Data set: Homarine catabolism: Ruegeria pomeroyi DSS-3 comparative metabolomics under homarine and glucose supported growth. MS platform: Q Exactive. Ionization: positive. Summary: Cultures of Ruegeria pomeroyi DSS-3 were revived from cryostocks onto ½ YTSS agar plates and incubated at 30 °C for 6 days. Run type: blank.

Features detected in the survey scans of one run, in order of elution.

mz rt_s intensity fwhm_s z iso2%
179.0916 106 3.7e4 5 - -
218.1388 106 3.5e4 24 - -
144.9275 106 3.3e4 7 - -
261.1333 106 2.9e4 7 - -
268.1754 107 1.2e5 14 - -
267.1804 107 5.2e4 11 - -
154.1227 107 5.1e4 12 - -
310.1497 107 5.1e4 20 - -
356.1554 107 4.8e4 7 - -
346.1861 107 3.9e4 17 - -
200.1282 107 3.5e4 11 - -
182.1177 107 3.5e4 15 - -
210.1701 108 1.2e5 10 - -
604.2455 108 7.7e4 10 - -
136.0758 108 7.2e4 13 - -
223.1540 108 6.9e4 10 - -
117.0913 108 4.5e4 15 - -
196.1181 108 4.2e4 8 - -
314.2174 109 8.7e4 10 - -
117.0549 109 4.7e4 19 - -
119.0687 109 3.0e4 96 - -
142.1227 110 6.4e4 20 - -
134.0904 110 5.7e4 10 - -
140.1070 110 5.2e4 25 - -
394.1708 110 4.8e4 11 - -
124.1123 110 3.4e4 17 - -
400.8876 110 2.6e4 25 - -
359.1321 110 2.4e4 10 - -
302.1963 111 8.7e4 9 - -
135.1017 111 7.5e4 9 - -
165.1123 111 6.2e4 9 - -
158.0965 111 4.8e4 14 - -
182.1389 111 4.1e4 6 - -
158.1177 112 6.8e4 11 - -
253.1647 112 6.5e4 11 - -
219.0570 112 6.1e4 8 - -
327.2014 112 5.4e4 9 - -
128.1072 112 3.2e4 24 - -
277.0952 112 2.3e4 5 - -
302.1475 112 2.1e4 8 - -
162.0373 112 1.7e4 6 - -
108.0812 113 1.3e5 17 - -
142.0976 113 8.7e4 10 - -
160.1333 113 7.3e4 14 - -
252.1166 113 4.3e4 9 - -
211.1442 113 3.9e4 11 - -
162.0914 113 3.5e4 12 - -
137.0057 113 2.5e4 5 - -
191.0308 114 8.8e4 9 - -
270.1912 114 5.0e4 15 - -
430.2284 114 3.0e4 11 - -
84.0814 114 2.5e4 29 - -
218.2116 114 2.3e4 14 - -
127.0617 114 2.0e4 6 - -
246.1701 114 1.8e4 8 - -
144.0808 115 5.6e4 14 - -
152.1071 115 4.1e4 20 - -
302.1852 115 2.7e4 12 - -
308.1341 115 2.2e4 9 - -
362.2538 115 2.1e4 9 - -
129.1025 115 1.7e4 5 - -
273.0946 115 8.9e4 8 - -
156.1020 115 5.3e4 107 - -
268.1392 115 5.2e4 9 - -
179.1272 115 4.7e4 23 - -
298.1569 115 3.1e4 13 - -
126.0915 115 3.0e4 34 - -
196.1545 115 2.7e4 8 - -
275.1125 115 2.4e4 5 - -
148.0758 115 2.3e4 14 - -
136.0217 115 2.2e4 87 - -
199.1695 115 2.1e4 8 - -
167.1068 117 9.1e4 15 - -
233.1020 117 7.8e4 8 - -
125.0963 117 5.4e4 9 - -
236.1130 117 5.2e4 11 - -
225.1098 117 4.0e4 15 - -
168.1020 117 3.5e4 8 - -
144.9276 117 2.3e4 14 - -
76.0764 117 2.1e4 19 - -
334.3107 117 1.6e4 20 - -
143.1068 117 1.2e5 8 - -
209.1385 117 1.0e5 9 - -
326.2174 117 8.6e4 21 - -
324.1657 117 8.0e4 11 - -
248.2221 117 6.9e4 18 - -
273.1892 117 5.2e4 23 - -
297.1739 117 3.2e4 14 - -
193.1275 117 3.2e4 11 - -
148.1060 117 2.6e4 8 - -
400.2444 117 2.3e4 19 - -
226.1650 117 2.2e4 7 - -
192.1596 118 1.2e5 9 - -
289.1282 118 7.7e4 9 - -
356.1917 118 7.2e4 11 - -
329.1209 118 5.3e4 11 - -
345.1160 118 3.7e4 8 - -
315.1052 118 2.2e4 10 - -
187.0868 118 2.1e4 9 - -
201.0761 118 2.1e4 6 - -
